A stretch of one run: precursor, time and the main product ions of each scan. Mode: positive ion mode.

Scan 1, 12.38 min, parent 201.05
mz,intensity
108.046,999
88.077,564
95.087,190
102.093,185
69.071,180
81.071,179
98.986,178
69.035,171
67.056,165
80.051,156

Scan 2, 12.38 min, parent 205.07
mz,intensity
149.025,999
57.071,258
85.030,139
121.030,119
87.046,39
150.029,35
81.036,30
89.974,27
65.040,27
145.067,26

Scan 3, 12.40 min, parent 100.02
mz,intensity
69.035,999
55.056,959
83.087,724
81.072,498
83.051,352
58.067,148
71.051,148
59.051,140
70.038,116
79.056,95

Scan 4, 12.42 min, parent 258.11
mz,intensity
104.109,999
125.002,262
258.113,190
76.041,170
60.082,161
175.040,142
95.087,97
86.098,84
81.072,77
184.075,73

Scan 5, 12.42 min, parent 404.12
mz,intensity
97.030,999
149.047,787
151.027,377
361.243,373
360.242,294
150.047,238
362.240,235
151.043,120
167.059,71
74.098,71

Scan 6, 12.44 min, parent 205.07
mz,intensity
149.025,999
121.031,200
57.071,194
85.030,182
150.030,64
113.877,59
87.046,59
185.978,53
117.072,51
79.907,39

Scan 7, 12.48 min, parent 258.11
mz,intensity
104.109,999
76.041,236
258.114,212
86.098,197
81.072,96
125.002,81
57.071,74
95.087,69
67.056,66
127.985,60

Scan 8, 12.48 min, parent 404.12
mz,intensity
149.047,999
97.030,694
151.026,557
150.047,310
360.240,271
361.244,252
151.042,245
74.098,116
167.057,97
153.023,79

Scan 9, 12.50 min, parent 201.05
mz,intensity
108.046,999
88.077,460
95.087,449
67.056,325
81.071,323
69.071,310
98.986,275
57.071,225
173.062,225
109.103,201

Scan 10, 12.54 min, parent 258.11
mz,intensity
104.109,999
76.041,223
86.098,202
125.002,188
81.072,171
149.046,130
57.071,86
60.082,84
95.087,79
75.028,69

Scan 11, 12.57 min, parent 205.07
mz,intensity
149.025,999
57.071,217
85.030,152
113.874,58
65.040,54
121.030,52
121.067,39
150.028,37
89.978,36
161.129,33

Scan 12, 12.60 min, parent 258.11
mz,intensity
104.109,999
76.041,298
86.098,206
125.002,200
91.056,99
60.082,86
81.072,85
69.072,78
95.087,77
149.048,72

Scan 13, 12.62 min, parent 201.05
mz,intensity
108.046,999
88.077,611
95.087,532
69.071,319
81.071,305
102.093,303
67.056,283
57.071,272
109.103,256
173.062,250

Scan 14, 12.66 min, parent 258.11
mz,intensity
104.109,999
125.002,235
76.041,180
86.098,157
81.072,87
60.082,84
95.087,71
57.071,60
67.056,58
91.056,56

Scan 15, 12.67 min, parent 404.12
mz,intensity
149.047,999
97.030,429
151.027,382
150.047,293
151.041,247
361.243,245
360.243,203
74.098,133
152.027,109
167.058,92

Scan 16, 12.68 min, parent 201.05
mz,intensity
108.046,999
88.077,616
95.087,273
81.072,240
173.062,193
55.056,172
145.067,171
69.072,156
127.018,154
113.876,151

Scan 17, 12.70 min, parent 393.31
mz,intensity
149.025,999
191.084,806
74.098,700
347.237,303
150.029,303
288.201,187
357.238,183
89.975,159
94.067,158
85.030,140

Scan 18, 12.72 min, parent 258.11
mz,intensity
104.109,999
86.098,230
125.002,211
258.114,195
60.082,150
91.056,121
95.087,70
67.056,69
81.071,55
75.028,55

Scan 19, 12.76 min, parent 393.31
mz,intensity
191.083,999
74.098,817
149.025,619
150.029,460
347.236,254
100.114,251
173.074,225
288.199,177
55.056,174
137.062,165

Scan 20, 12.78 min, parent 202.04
mz,intensity
108.046,999
95.087,586
157.051,562
115.041,446
67.056,417
81.071,387
129.020,338
133.052,291
55.056,279
91.056,273

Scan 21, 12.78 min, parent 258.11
mz,intensity
104.109,999
86.098,194
258.114,191
125.002,174
76.041,167
95.087,74
60.082,67
81.072,57
184.076,55
226.182,53

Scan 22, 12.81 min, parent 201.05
mz,intensity
108.046,999
95.087,515
88.077,504
81.072,346
67.056,306
69.072,306
57.072,292
137.098,256
173.062,244
102.093,224

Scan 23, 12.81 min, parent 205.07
mz,intensity
149.025,999
57.071,229
85.030,198
121.066,53
121.030,41
113.872,35
159.119,34
145.067,33
81.072,32
81.035,31

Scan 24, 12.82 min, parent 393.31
mz,intensity
191.084,999
74.098,502
150.029,259
347.237,259
149.026,208
100.114,189
288.199,158
173.073,151
221.924,116
57.071,99

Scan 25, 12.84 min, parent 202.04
mz,intensity
108.046,999
95.087,520
67.056,393
157.052,388
133.052,369
55.056,324
81.072,313
91.056,300
115.041,286
80.051,269

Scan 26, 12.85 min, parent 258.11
mz,intensity
104.109,999
125.002,236
86.098,208
258.112,207
76.041,199
81.072,134
75.028,118
67.056,115
60.082,65
95.087,58

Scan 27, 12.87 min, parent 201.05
mz,intensity
108.046,999
95.087,407
88.077,326
81.072,302
69.072,180
57.071,169
67.056,164
80.051,152
55.056,141
102.093,140

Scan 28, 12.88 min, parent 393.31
mz,intensity
191.084,999
149.025,505
74.098,378
347.236,319
288.199,176
89.975,130
100.114,122
276.106,102
72.882,98
162.081,94

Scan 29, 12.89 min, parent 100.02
mz,intensity
69.035,999
55.056,950
83.087,735
81.071,342
83.051,284
58.067,274
71.051,222
59.051,115
53.040,77
70.039,68

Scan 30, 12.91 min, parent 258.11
mz,intensity
104.109,999
125.002,242
76.041,182
86.098,166
258.113,145
81.071,107
60.082,61
67.056,59
95.087,54
55.056,53

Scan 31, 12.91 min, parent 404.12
mz,intensity
149.047,999
151.026,458
361.243,349
150.047,329
151.042,272
360.241,263
97.030,257
74.098,140
152.026,125
167.058,105

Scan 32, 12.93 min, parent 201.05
mz,intensity
108.046,999
81.071,485
95.087,479
88.078,400
67.056,230
91.056,197
145.067,189
57.071,181
69.071,163
72.879,140

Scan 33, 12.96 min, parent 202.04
mz,intensity
108.046,999
67.056,417
81.071,406
95.087,376
55.056,371
157.052,363
109.103,330
91.056,318
93.071,274
69.071,270

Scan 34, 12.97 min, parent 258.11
mz,intensity
104.109,999
258.113,235
125.001,225
86.098,168
76.041,133
95.087,115
161.062,59
60.082,59
81.072,51
203.109,50

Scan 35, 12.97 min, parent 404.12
mz,intensity
149.047,999
151.026,704
151.042,347
360.241,346
361.243,317
97.030,276
150.047,247
152.026,194
153.023,112
74.098,107

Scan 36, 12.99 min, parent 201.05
mz,intensity
108.046,999
67.056,396
81.072,384
95.087,354
91.056,261
69.071,239
109.103,221
80.051,209
145.067,181
55.056,175

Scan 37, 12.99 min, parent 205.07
mz,intensity
149.025,999
57.071,237
85.030,174
121.030,129
150.029,38
121.067,38
127.958,34
93.035,33
117.072,33
81.071,29

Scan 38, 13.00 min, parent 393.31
mz,intensity
191.084,999
347.235,471
363.231,233
74.098,182
288.199,167
149.025,121
109.067,119
220.018,111
233.787,108
205.099,107

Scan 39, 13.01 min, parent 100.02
mz,intensity
69.035,999
55.056,851
83.087,682
81.072,311
83.051,294
58.067,221
71.051,141
53.040,118
59.051,116
70.038,109

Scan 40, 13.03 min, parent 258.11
mz,intensity
104.109,999
86.098,216
125.001,196
258.114,157
76.041,124
60.082,118
91.056,105
75.028,71
241.125,59
95.087,58

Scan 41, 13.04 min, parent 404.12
mz,intensity
149.047,999
151.026,452
151.043,314
150.047,299
361.243,291
97.030,214
360.242,183
152.025,140
362.239,132
74.098,122

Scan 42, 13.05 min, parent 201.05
mz,intensity
108.046,999
95.087,356
67.056,346
81.071,340
91.056,327
88.077,321
145.067,250
80.051,206
109.103,197
57.071,123

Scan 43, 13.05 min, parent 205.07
mz,intensity
149.025,999
57.071,238
85.030,95
121.030,71
65.040,63
93.035,57
89.974,51
199.795,44
113.870,41

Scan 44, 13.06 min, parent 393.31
mz,intensity
191.084,999
347.234,630
363.231,260
288.201,112
74.098,94
190.089,87
150.028,84
317.229,81
146.062,79
212.834,75

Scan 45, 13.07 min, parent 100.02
mz,intensity
69.035,999
55.056,913
83.087,898
81.072,357
83.051,276
71.051,145
58.067,136
59.051,103
72.879,99
89.976,82

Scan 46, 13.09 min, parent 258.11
mz,intensity
104.109,999
258.113,232
175.041,162
86.098,161
76.041,160
125.002,145
149.026,98
67.056,87
91.056,59
241.126,54

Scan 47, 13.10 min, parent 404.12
mz,intensity
149.047,999
151.026,421
360.241,333
361.244,303
150.047,250
151.043,250
97.030,132
152.027,101
362.243,95
167.058,92

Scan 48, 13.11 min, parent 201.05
mz,intensity
108.046,999
67.056,505
95.087,476
81.071,340
57.071,303
88.077,299
109.103,180
80.051,142
145.067,126
55.056,124

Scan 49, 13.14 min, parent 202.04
mz,intensity
108.046,999
81.072,458
67.056,433
95.087,427
55.056,338
157.052,313
69.071,302
80.051,285
115.041,267
93.072,238

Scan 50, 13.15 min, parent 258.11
mz,intensity
104.109,999
175.041,246
258.113,198
86.098,192
125.002,183
81.072,152
76.041,145
67.056,131
147.046,127
149.026,126

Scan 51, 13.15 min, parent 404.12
mz,intensity
149.047,999
151.026,409
360.240,313
361.243,277
150.047,256
151.043,179
97.030,130
362.241,117
167.058,114
152.027,99

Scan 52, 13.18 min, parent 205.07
mz,intensity
149.025,999
85.030,118
57.071,103
121.031,88
113.875,65
89.976,57
109.077,48

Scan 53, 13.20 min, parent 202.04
mz,intensity
108.046,999
81.071,390
95.087,372
55.056,356
67.056,347
157.051,304
79.056,272
69.071,240
133.051,239
93.071,239

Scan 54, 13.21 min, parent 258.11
mz,intensity
104.109,999
175.041,487
125.002,222
149.025,191
147.045,188
86.098,181
241.125,176
258.113,172
76.041,146
95.087,138

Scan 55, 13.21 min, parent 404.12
mz,intensity
149.047,999
151.026,585
360.241,345
361.244,337
150.047,273
362.240,183
151.043,166
152.026,155
167.058,126
97.030,95

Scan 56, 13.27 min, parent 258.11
mz,intensity
104.109,999
175.041,574
76.041,248
149.025,205
86.098,176
147.045,170
241.126,169
258.114,156
125.002,143
95.087,132

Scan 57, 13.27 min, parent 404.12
mz,intensity
149.047,999
151.026,530
361.242,361
360.240,303
150.047,260
151.043,197
167.058,124
362.241,122
152.028,121
97.030,91

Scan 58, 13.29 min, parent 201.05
mz,intensity
108.046,999
88.077,366
67.056,293
95.087,269
81.072,254
57.071,233
69.071,233
102.093,217
80.051,210
55.056,160

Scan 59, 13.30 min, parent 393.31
mz,intensity
133.030,999
131.087,988
191.084,949
134.034,672
132.091,666
72.082,594
232.144,547
233.147,433
363.231,269
347.238,263

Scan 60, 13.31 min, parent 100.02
mz,intensity
83.087,999
55.056,945
69.035,882
83.051,510
81.072,425
71.051,200
58.067,163
70.039,105
59.051,83
72.880,77

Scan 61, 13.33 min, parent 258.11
mz,intensity
104.109,999
175.041,680
125.001,250
147.046,226
149.025,225
86.098,159
241.125,139
95.087,138
258.114,125
91.056,120

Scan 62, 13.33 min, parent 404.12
mz,intensity
149.047,999
361.244,512
151.026,378
150.046,297
151.043,229
360.243,210
362.241,171
152.026,114
113.877,56
167.058,53

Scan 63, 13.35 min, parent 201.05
mz,intensity
108.046,999
88.077,409
81.072,337
95.087,306
67.056,256
57.071,256
69.071,189
80.051,180
102.093,176
98.986,154

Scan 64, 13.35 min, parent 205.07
mz,intensity
149.025,999
57.071,317
121.031,107
85.030,83
65.040,63
72.881,57
62.892,46

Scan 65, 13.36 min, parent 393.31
mz,intensity
134.034,999
133.031,975
131.088,947
191.083,595
132.091,397
72.082,385
347.240,359
161.062,280
233.145,269
149.026,251

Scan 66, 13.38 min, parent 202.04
mz,intensity
108.046,999
81.072,453
95.087,405
67.056,388
55.056,354
105.072,280
91.056,267
79.056,260
133.051,256
157.052,249

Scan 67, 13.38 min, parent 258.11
mz,intensity
104.109,999
175.041,524
86.098,154
125.002,147
149.025,146
147.046,129
241.124,106
113.877,105
76.041,96
236.857,90

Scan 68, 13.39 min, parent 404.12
mz,intensity
149.047,999
151.026,447
361.244,324
150.047,312
360.241,213
151.044,213
152.025,137
362.242,118
167.058,109
153.023,102

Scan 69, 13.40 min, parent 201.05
mz,intensity
108.046,999
88.077,465
67.056,322
81.071,311
57.071,288
95.087,264
102.093,240
69.071,220
91.056,125
80.051,114

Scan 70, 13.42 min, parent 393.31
mz,intensity
132.090,999
131.088,907
72.082,834
134.034,719
133.030,719
191.084,679
233.148,552
133.094,443
114.093,273
149.025,268

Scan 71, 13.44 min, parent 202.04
mz,intensity
108.046,999
67.056,512
55.056,346
81.072,302
95.087,286
105.071,284
109.103,280
91.056,265
119.087,151
80.051,148

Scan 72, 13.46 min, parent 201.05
mz,intensity
108.046,999
88.077,604
81.072,444
67.056,426
57.071,408
102.093,321
69.072,309
95.087,292
80.051,148
109.103,130

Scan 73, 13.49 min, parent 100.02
mz,intensity
69.035,999
55.056,813
83.087,698
81.071,364
83.051,315
58.067,276
71.051,201
53.040,69
70.038,66
55.019,65

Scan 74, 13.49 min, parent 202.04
mz,intensity
108.046,999
81.072,544
95.087,531
67.056,447
97.103,403
55.056,368
93.072,351
80.051,323
109.103,313
133.052,304

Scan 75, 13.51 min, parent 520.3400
mz,intensity
184.076,999
104.109,578
86.098,490
125.002,283
73.048,272
149.047,166
281.054,126
74.098,125
75.028,119
455.490,84

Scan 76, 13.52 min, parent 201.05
mz,intensity
108.046,999
88.077,417
57.071,392
67.056,363
81.071,341
95.087,297
69.072,278
109.103,121
55.056,120
80.051,102

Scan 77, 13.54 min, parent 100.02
mz,intensity
69.035,999
55.056,626
83.087,544
58.067,281
83.051,230
81.071,223
71.051,80
59.051,66
70.038,65
79.056,43

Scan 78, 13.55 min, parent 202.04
mz,intensity
108.046,999
67.056,688
55.056,542
81.072,468
57.072,466
109.103,390
125.098,380
95.087,378
69.071,364
97.103,346

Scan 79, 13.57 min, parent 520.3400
mz,intensity
184.075,999
86.098,678
104.109,586
73.048,280
125.002,143
149.047,124
60.082,120
74.098,119
304.195,106
113.876,103

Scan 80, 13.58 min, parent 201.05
mz,intensity
108.046,999
145.067,554
88.077,450
57.071,437
67.056,371
173.061,355
81.072,354
95.087,289
117.072,272
69.071,208

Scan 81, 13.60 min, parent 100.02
mz,intensity
69.035,999
55.056,926
83.087,826
81.072,422
83.051,396
71.051,301
58.067,230
53.040,229
79.056,66
59.051,62

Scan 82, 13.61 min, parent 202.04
mz,intensity
145.067,999
117.072,796
108.046,784
81.072,599
173.062,564
67.056,491
119.087,456
55.056,445
95.087,413
91.056,405

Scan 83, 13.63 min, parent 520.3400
mz,intensity
184.076,999
104.109,675
86.098,551
125.002,363
73.048,320
149.047,140
281.056,126
455.471,109
304.192,107
312.099,93

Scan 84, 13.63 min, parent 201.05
mz,intensity
145.067,999
173.062,550
117.072,417
108.046,399
57.072,307
88.078,256
81.072,187
67.056,168
95.087,138
102.093,136

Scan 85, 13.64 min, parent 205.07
mz,intensity
149.025,999
57.071,303
121.030,156
85.030,153
94.999,87
81.071,71
109.894,67
120.052,63
89.977,61

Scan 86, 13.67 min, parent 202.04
mz,intensity
145.067,999
117.072,875
173.062,618
108.046,408
105.072,327
91.056,295
81.072,244
67.056,227
57.072,226
119.087,211

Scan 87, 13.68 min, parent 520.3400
mz,intensity
184.075,999
104.109,692
86.098,596
125.002,312
149.047,213
73.048,127
60.082,94
281.054,83
98.986,59
75.027,57

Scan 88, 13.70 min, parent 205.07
mz,intensity
149.025,999
57.071,222
121.030,129
85.030,118
65.040,53
105.072,36
93.072,34
113.879,26
91.056,26
79.056,26

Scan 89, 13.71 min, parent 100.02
mz,intensity
69.035,999
55.056,649
83.087,642
83.051,264
81.072,245
71.051,216
58.067,151
53.040,96
72.881,76
70.039,70

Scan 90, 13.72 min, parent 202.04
mz,intensity
145.067,999
117.072,669
173.062,585
108.046,338
91.056,270
115.056,243
127.056,201
67.056,181
146.070,173
131.087,172

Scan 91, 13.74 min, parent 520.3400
mz,intensity
184.076,999
104.108,658
86.098,496
125.002,294
73.049,118
60.082,110
149.046,91
67.056,90
463.411,70
193.770,68

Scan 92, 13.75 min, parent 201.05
mz,intensity
145.067,999
173.062,646
117.072,473
108.046,401
127.056,249
115.056,169
88.077,157
95.087,132
69.071,131
57.071,126

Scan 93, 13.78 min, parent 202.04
mz,intensity
145.067,999
117.072,772
173.062,583
108.046,518
91.056,363
81.072,289
105.072,284
67.056,267
55.056,264
95.087,226

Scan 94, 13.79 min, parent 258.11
mz,intensity
104.109,999
125.002,252
76.041,174
86.098,170
258.113,149
75.027,115
57.071,62
95.087,57
81.071,55
184.075,53

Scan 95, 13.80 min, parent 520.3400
mz,intensity
184.076,999
104.109,758
86.098,562
125.002,324
73.048,213
60.082,104
149.047,80
67.056,71
95.087,63
75.028,58

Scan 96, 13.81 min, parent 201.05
mz,intensity
145.067,999
173.062,644
108.046,579
117.072,420
88.077,287
57.071,209
81.071,200
127.056,188
95.087,170
102.093,161

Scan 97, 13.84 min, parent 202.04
mz,intensity
145.067,999
108.046,923
117.072,883
173.062,645
81.072,519
95.087,497
91.056,472
105.072,385
127.056,316
69.071,293

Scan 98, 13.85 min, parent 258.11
mz,intensity
104.109,999
76.041,260
258.112,244
75.028,179
125.002,163
86.098,157
60.082,64
184.076,64
57.071,61
81.071,60

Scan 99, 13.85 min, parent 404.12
mz,intensity
149.047,999
151.026,567
361.243,299
150.046,292
360.242,195
151.044,165
167.058,148
152.027,125
362.245,121
169.037,41

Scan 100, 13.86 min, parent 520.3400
mz,intensity
184.076,999
104.109,620
86.098,456
125.002,239
60.082,154
73.048,147
149.046,103
74.098,74
81.071,60
130.161,44

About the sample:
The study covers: Bacteria, Fungi
Instrument: Q Exactive Plus
Study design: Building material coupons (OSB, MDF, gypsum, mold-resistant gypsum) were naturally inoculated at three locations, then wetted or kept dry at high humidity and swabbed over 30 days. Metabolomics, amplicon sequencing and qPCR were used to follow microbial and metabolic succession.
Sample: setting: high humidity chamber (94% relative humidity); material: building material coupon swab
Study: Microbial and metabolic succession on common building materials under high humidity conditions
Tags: metabolomics, built environment
